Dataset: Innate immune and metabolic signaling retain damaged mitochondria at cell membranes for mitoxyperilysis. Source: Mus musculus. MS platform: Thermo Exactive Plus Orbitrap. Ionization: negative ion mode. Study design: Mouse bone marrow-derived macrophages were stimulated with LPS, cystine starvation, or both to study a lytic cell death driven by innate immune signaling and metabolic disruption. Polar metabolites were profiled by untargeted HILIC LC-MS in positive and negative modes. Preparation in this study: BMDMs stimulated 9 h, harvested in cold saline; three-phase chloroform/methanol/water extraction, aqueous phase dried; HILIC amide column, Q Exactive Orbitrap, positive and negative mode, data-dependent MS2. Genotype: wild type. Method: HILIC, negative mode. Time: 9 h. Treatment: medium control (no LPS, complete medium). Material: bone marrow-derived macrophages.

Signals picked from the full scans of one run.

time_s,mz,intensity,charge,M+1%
708,157.123,3.0e5,-,-
708,174.023,7.2e4,-,-
708,187.061,6.8e4,-,-
708,447.192,6.4e4,-,-
708,313.132,4.0e4,-,-
710,585.341,8.2e5,1,35
710,261.091,2.1e5,-,-
710,200.056,1.8e5,-,-
710,314.172,5.9e4,-,-
712,454.111,9.1e5,1,19
712,307.097,3.8e5,-,-
712,585.305,2.7e5,1,33
712,311.140,2.5e5,1,19
712,99.009,2.2e5,-,-
712,176.039,1.9e5,-,-
712,449.174,1.8e5,-,-
712,590.359,1.5e5,-,-
712,135.015,6.7e4,-,-
712,79.367,4.5e4,-,-
715,583.325,8.1e5,1,26
715,111.020,5.2e5,-,-
715,92.025,1.6e5,-,-
715,283.040,1.1e5,-,-
715,259.039,1.1e5,-,-
715,383.013,1.0e5,-,-
715,330.167,6.0e4,-,-
715,197.958,5.0e4,-,-
715,257.819,4.9e4,-,-
715,701.515,4.7e4,-,-
715,193.816,3.9e4,-,-
715,135.072,3.8e4,-,-
715,171.832,3.8e4,-,-
715,153.031,3.7e4,-,-
717,114.056,2.4e5,-,-
717,167.837,1.0e5,-,-
717,204.070,9.2e4,-,-
717,158.046,9.1e4,-,-
717,135.047,8.3e4,-,-
717,135.014,6.4e4,-,-
720,144.067,4.6e5,-,-
